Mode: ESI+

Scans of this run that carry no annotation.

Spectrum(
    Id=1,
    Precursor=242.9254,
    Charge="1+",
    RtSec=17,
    mz=np.array([104.107, 184.980, 106.951, 80.948, 184.095, 132.987, 125.021, 107.967, 203.052, 114.893]),
    I=np.array([100, 26, 17, 15, 15, 15, 10, 7, 5, 5])
)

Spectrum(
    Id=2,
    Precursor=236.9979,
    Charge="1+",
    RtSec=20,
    mz=np.array([132.987, 236.998, 103.013, 62.982, 147.003, 156.987, 131.008, 218.988, 174.998, 190.993]),
    I=np.array([100, 27, 22, 12, 11, 5, 5, 3, 3, 2])
)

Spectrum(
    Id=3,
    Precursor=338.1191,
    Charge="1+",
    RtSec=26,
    mz=np.array([218.077, 176.066, 149.018, 174.087, 281.061, 96.922, 62.982, 280.091, 161.019, 338.117]),
    I=np.array([100, 14, 12, 11, 9, 9, 9, 6, 5, 5])
)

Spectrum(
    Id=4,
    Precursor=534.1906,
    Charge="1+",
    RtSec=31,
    mz=np.array([369.112, 222.044, 240.054, 178.054, 210.050, 196.064, 370.116, 387.122, 351.102, 369.075]),
    I=np.array([100, 67, 35, 17, 12, 9, 9, 8, 7, 4])
)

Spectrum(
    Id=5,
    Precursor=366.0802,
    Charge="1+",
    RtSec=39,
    mz=np.array([366.081, 90.977, 188.071, 204.026, 140.068, 286.341, 177.088, 138.149, 243.727]),
    I=np.array([100, 35, 25, 13, 8, 7, 6, 6, 6])
)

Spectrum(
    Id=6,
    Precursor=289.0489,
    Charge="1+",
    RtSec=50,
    mz=np.array([261.054, 279.065, 217.065, 192.033, 235.076, 215.049, 84.960, 243.044, 262.059, 174.023]),
    I=np.array([100, 36, 20, 11, 9, 7, 6, 6, 6, 5])
)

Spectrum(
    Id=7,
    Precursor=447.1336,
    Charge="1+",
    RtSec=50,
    mz=np.array([261.054, 279.064, 447.135, 217.065, 316.060, 192.034, 215.049, 249.061, 235.075, 430.107]),
    I=np.array([100, 38, 16, 13, 8, 6, 6, 6, 6, 5])
)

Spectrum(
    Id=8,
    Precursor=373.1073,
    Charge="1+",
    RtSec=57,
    mz=np.array([261.054, 279.065, 217.065, 175.035, 235.076, 192.034, 243.044, 363.016, 215.048, 262.057]),
    I=np.array([100, 30, 23, 14, 11, 10, 6, 6, 5, 5])
)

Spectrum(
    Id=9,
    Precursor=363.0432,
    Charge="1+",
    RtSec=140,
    mz=np.array([353.059, 363.043, 335.048, 208.039, 226.050, 317.036, 354.063, 198.056, 84.960, 180.045]),
    I=np.array([100, 56, 36, 25, 13, 9, 8, 7, 7, 7])
)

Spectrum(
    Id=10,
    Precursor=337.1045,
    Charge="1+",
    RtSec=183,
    mz=np.array([337.104, 126.022, 333.976, 317.669, 283.947]),
    I=np.array([100, 8, 8, 7, 7])
)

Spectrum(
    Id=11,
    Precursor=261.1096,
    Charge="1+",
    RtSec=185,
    mz=np.array([261.108, 90.977, 237.909, 84.960, 85.028, 190.953, 172.943, 255.918, 120.925, 84.110]),
    I=np.array([100, 69, 46, 11, 6, 5, 5, 5, 4, 4])
)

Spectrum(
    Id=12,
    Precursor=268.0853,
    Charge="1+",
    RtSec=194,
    mz=np.array([245.069, 263.080, 227.059, 246.072, 209.117, 189.043, 209.049, 171.033, 264.084, 222.161]),
    I=np.array([100, 48, 40, 6, 4, 4, 3, 3, 3, 2])
)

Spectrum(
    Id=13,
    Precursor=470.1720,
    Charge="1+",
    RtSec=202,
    mz=np.array([383.104, 191.049, 192.057, 367.108, 396.135, 384.108, 86.096, 470.171, 298.143, 134.999]),
    I=np.array([100, 33, 20, 16, 12, 12, 8, 7, 7, 5])
)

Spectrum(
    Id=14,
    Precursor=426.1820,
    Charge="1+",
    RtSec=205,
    mz=np.array([339.113, 192.057, 171.102, 352.145, 191.049, 232.928, 323.117, 250.938, 426.183, 340.115]),
    I=np.array([100, 44, 21, 19, 15, 14, 13, 12, 11, 10])
)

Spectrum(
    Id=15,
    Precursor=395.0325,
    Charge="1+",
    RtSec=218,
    mz=np.array([385.049, 367.039, 370.026, 386.051, 349.028, 355.044, 352.016, 395.032, 368.040, 84.911]),
    I=np.array([100, 60, 11, 8, 6, 2, 2, 2, 2, 2])
)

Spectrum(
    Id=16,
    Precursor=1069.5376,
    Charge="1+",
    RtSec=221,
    mz=np.array([500.214, 518.225, 148.004, 536.234, 126.022, 538.283, 501.219, 480.279, 337.253, 462.268]),
    I=np.array([100, 89, 59, 45, 38, 23, 15, 12, 8, 7])
)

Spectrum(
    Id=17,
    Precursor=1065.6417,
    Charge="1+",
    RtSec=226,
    mz=np.array([126.022, 480.278, 462.266, 337.250, 355.263, 481.282, 319.241, 498.287, 148.004, 159.117]),
    I=np.array([100, 57, 29, 16, 12, 9, 9, 8, 4, 4])
)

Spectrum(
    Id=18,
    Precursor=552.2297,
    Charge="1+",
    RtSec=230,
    mz=np.array([552.230, 534.221, 516.209, 264.023, 148.004, 163.977, 535.222, 282.032, 520.664, 480.270]),
    I=np.array([100, 10, 2, 1, 1, 1, 1, 1, 1, 1])
)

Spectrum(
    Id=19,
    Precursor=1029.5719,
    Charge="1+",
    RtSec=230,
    mz=np.array([126.022, 496.272, 335.237, 478.261, 353.249, 460.255, 497.276, 514.282, 336.240, 317.226]),
    I=np.array([100, 79, 76, 61, 43, 25, 25, 25, 24, 24])
)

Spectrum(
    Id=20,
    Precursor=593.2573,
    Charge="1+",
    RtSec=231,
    mz=np.array([344.173, 552.230, 343.165, 570.241, 553.232, 468.250, 469.256, 345.176, 571.243, 285.159]),
    I=np.array([100, 86, 46, 45, 15, 9, 7, 7, 7, 5])
)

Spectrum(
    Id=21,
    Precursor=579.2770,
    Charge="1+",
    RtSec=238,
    mz=np.array([538.250, 556.262, 520.237, 539.256, 523.638, 216.038, 341.017, 88.017, 61.955]),
    I=np.array([100, 44, 35, 7, 7, 7, 6, 5, 5])
)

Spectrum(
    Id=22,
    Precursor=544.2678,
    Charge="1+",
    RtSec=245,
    mz=np.array([544.269, 462.266, 126.022, 337.254, 464.282, 209.133, 480.273, 465.288, 319.244, 526.260]),
    I=np.array([100, 78, 60, 49, 15, 14, 10, 10, 9, 9])
)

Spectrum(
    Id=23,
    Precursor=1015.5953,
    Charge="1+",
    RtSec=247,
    mz=np.array([462.267, 337.252, 126.022, 480.278, 319.242, 227.143, 209.133, 463.271, 208.064, 498.289]),
    I=np.array([100, 45, 32, 22, 20, 14, 13, 11, 10, 7])
)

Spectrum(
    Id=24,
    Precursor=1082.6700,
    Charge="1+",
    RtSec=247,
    mz=np.array([462.267, 337.253, 480.278, 126.022, 319.241, 498.288, 516.298, 463.271, 227.143, 209.132]),
    I=np.array([100, 43, 27, 20, 20, 19, 15, 12, 10, 9])
)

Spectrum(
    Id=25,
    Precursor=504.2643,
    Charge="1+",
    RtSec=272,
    mz=np.array([504.264, 148.004, 486.259, 463.211, 266.753, 322.915, 361.938, 456.299, 122.960, 82.952]),
    I=np.array([100, 39, 16, 10, 3, 3, 3, 3, 3, 3])
)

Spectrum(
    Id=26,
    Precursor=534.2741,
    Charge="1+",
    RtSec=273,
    mz=np.array([465.253, 447.242, 126.022, 463.271, 462.266, 337.251, 429.230, 488.267, 330.000]),
    I=np.array([100, 62, 21, 19, 12, 11, 9, 7, 5])
)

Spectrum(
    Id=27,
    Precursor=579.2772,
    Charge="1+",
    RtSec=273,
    mz=np.array([538.252, 556.263, 539.253, 520.238, 557.266, 502.227, 469.918, 358.174, 249.838, 114.937]),
    I=np.array([100, 53, 17, 15, 11, 6, 2, 2, 1, 1])
)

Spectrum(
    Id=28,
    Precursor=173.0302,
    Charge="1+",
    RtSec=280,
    mz=np.array([150.014, 122.019, 132.004, 148.977, 99.003, 130.039, 149.941, 130.966, 72.081, 125.961]),
    I=np.array([100, 56, 16, 13, 10, 7, 7, 6, 5, 4])
)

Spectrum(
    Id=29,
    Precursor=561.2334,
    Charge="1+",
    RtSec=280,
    mz=np.array([515.229, 431.277, 516.235, 432.280, 175.079, 469.217, 125.874, 471.830]),
    I=np.array([100, 76, 19, 12, 3, 3, 3, 2])
)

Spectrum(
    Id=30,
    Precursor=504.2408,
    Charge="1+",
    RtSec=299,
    mz=np.array([409.182, 463.214, 427.193, 445.204, 407.167, 410.187, 428.197, 481.227, 464.218, 174.128]),
    I=np.array([100, 76, 72, 38, 25, 11, 11, 10, 10, 7])
)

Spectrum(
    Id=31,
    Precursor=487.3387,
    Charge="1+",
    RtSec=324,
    mz=np.array([487.339, 90.977, 162.112, 457.331, 220.935, 282.904, 288.921, 458.338, 181.997, 345.069]),
    I=np.array([100, 10, 8, 8, 4, 2, 2, 1, 1, 1])
)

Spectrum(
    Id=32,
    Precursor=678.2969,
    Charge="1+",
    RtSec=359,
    mz=np.array([146.982, 483.248, 86.096, 542.322, 184.073, 337.274, 104.106, 81.070, 83.085, 359.257]),
    I=np.array([100, 49, 42, 35, 27, 21, 10, 4, 4, 3])
)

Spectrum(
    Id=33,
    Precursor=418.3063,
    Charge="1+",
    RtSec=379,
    mz=np.array([132.077, 90.055, 418.306, 114.066, 133.081]),
    I=np.array([100, 25, 22, 4, 2])
)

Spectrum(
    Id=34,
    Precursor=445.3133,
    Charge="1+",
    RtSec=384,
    mz=np.array([445.317, 405.190, 90.977, 377.196, 312.789, 418.465]),
    I=np.array([100, 16, 11, 10, 9, 8])
)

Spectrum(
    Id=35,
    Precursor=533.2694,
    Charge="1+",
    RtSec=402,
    mz=np.array([104.992, 465.283, 367.223, 116.992, 104.107, 135.003, 325.211, 339.228, 397.231, 195.002]),
    I=np.array([100, 18, 17, 12, 10, 9, 5, 5, 4, 2])
)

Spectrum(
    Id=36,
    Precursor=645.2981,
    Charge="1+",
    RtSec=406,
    mz=np.array([465.235, 286.990, 466.239, 341.305, 645.298, 155.011, 146.982, 342.309, 466.296, 395.936]),
    I=np.array([100, 72, 17, 9, 7, 3, 3, 3, 2, 2])
)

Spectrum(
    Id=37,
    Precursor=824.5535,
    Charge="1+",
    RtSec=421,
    mz=np.array([184.073, 86.096, 162.956, 146.982, 185.076, 95.085, 71.086, 139.019, 822.958, 641.484]),
    I=np.array([100, 58, 47, 17, 3, 3, 3, 3, 3, 3])
)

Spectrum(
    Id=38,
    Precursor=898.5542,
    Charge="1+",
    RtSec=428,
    mz=np.array([146.982, 86.097, 647.501, 184.073, 830.561, 400.718, 104.107, 71.073, 81.070, 351.989]),
    I=np.array([100, 55, 18, 6, 5, 5, 5, 5, 5, 5])
)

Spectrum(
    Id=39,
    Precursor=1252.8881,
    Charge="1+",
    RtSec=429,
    mz=np.array([146.982, 86.096, 625.515, 808.579, 749.507, 603.536, 95.086, 57.070, 81.070, 723.449]),
    I=np.array([100, 42, 12, 9, 5, 4, 4, 4, 4, 3])
)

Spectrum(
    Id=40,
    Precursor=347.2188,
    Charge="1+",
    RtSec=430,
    mz=np.array([347.219, 80.948, 90.977, 252.025, 269.276, 107.078]),
    I=np.array([100, 13, 11, 3, 2, 2])
)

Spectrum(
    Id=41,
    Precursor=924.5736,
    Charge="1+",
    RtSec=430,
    mz=np.array([146.982, 86.096, 673.516, 184.074, 797.509, 67.055, 662.740, 235.144, 299.352, 91.054]),
    I=np.array([100, 58, 23, 7, 6, 5, 5, 4, 4, 4])
)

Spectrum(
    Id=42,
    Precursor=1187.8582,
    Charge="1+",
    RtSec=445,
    mz=np.array([184.073, 146.982, 86.097, 95.086, 125.001, 85.101, 808.589, 81.070, 251.954, 749.082]),
    I=np.array([100, 74, 44, 3, 3, 3, 3, 3, 3, 3])
)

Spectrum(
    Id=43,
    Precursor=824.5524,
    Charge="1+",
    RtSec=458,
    mz=np.array([184.073, 86.097, 146.982, 162.956, 185.077, 186.079, 125.000, 95.085, 704.793, 444.239]),
    I=np.array([100, 47, 23, 22, 8, 3, 2, 2, 2, 2])
)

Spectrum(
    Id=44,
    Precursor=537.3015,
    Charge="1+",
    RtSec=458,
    mz=np.array([104.992, 469.314, 116.992, 135.003, 371.253, 329.243, 184.073, 90.977, 431.274, 330.249]),
    I=np.array([100, 21, 16, 13, 12, 4, 3, 3, 2, 2])
)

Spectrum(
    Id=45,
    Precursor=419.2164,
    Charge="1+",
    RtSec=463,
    mz=np.array([347.196, 419.217, 337.205, 319.194, 86.097, 348.201, 163.016, 57.070, 363.172, 251.047]),
    I=np.array([100, 73, 27, 18, 12, 10, 5, 4, 3, 3])
)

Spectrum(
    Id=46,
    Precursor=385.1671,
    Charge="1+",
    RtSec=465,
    mz=np.array([189.006, 169.016, 140.985, 174.990, 177.021, 167.000, 170.995, 211.026, 186.991, 143.000]),
    I=np.array([100, 48, 47, 44, 29, 26, 26, 26, 25, 22])
)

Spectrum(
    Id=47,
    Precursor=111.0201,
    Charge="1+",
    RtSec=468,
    mz=np.array([88.004, 97.010, 87.004, 89.002, 98.007, 96.009, 106.015, 56.965, 77.999, 78.999]),
    I=np.array([100, 74, 45, 16, 15, 5, 5, 2, 2, 2])
)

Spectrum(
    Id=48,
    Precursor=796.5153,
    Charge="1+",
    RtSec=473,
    mz=np.array([184.074, 86.097, 146.982, 162.956, 185.077, 125.000, 81.070, 95.086, 60.081, 87.100]),
    I=np.array([100, 34, 24, 19, 8, 4, 4, 3, 3, 3])
)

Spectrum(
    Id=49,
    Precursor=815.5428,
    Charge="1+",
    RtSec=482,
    mz=np.array([184.074, 86.097, 185.077, 146.982, 125.000, 186.079, 164.008, 60.081, 104.107, 120.966]),
    I=np.array([100, 16, 10, 9, 4, 3, 2, 2, 2, 2])
)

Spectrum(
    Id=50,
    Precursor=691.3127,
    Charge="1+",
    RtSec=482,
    mz=np.array([184.074, 691.315, 185.077, 86.097, 125.000, 540.560, 181.026, 314.661, 493.125, 363.144]),
    I=np.array([100, 60, 13, 6, 5, 3, 3, 3, 3, 3])
)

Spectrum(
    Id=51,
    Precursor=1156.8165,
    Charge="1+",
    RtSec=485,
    mz=np.array([146.982, 184.073, 86.097, 597.487, 721.478, 780.552, 83.086, 81.070, 575.503, 95.085]),
    I=np.array([100, 55, 53, 24, 7, 6, 5, 4, 4, 4])
)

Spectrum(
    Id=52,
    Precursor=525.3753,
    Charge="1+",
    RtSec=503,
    mz=np.array([525.376, 104.107, 184.074, 315.393, 231.000, 404.238, 335.745, 157.981, 144.148]),
    I=np.array([100, 14, 14, 2, 2, 2, 2, 2, 2])
)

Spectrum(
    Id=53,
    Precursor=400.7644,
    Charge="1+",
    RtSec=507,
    mz=np.array([184.073, 293.152, 86.097, 264.269, 294.156, 276.921, 240.098, 238.997, 120.983, 87.985]),
    I=np.array([100, 28, 14, 10, 9, 7, 7, 7, 7, 6])
)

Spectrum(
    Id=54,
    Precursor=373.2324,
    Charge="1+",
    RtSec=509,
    mz=np.array([373.233, 301.212, 184.074, 313.301, 72.069]),
    I=np.array([100, 61, 10, 8, 5])
)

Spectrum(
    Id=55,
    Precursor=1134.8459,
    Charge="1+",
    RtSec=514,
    mz=np.array([184.073, 146.982, 86.097, 185.077, 125.000, 542.494, 67.055, 697.485, 626.843, 84.100]),
    I=np.array([100, 25, 25, 8, 4, 3, 2, 2, 2, 2])
)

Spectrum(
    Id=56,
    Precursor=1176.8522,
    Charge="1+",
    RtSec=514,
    mz=np.array([184.073, 146.982, 86.096, 185.076, 125.000, 912.254, 81.070, 351.348, 324.267, 60.081]),
    I=np.array([100, 28, 20, 6, 4, 2, 1, 1, 1, 1])
)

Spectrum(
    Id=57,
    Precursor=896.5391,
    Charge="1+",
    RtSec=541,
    mz=np.array([146.982, 86.097, 645.486, 184.074, 786.235, 646.480, 369.223, 83.017, 82.938]),
    I=np.array([100, 69, 24, 8, 7, 7, 7, 6, 5])
)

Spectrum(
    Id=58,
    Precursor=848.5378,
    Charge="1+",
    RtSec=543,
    mz=np.array([184.073, 146.982, 86.096, 597.488, 511.291, 497.796, 106.085, 55.925]),
    I=np.array([100, 58, 47, 7, 6, 6, 5, 4])
)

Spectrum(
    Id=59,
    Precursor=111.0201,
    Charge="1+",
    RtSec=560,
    mz=np.array([88.004, 97.010, 87.004, 98.007, 70.066, 89.002]),
    I=np.array([100, 75, 19, 9, 6, 6])
)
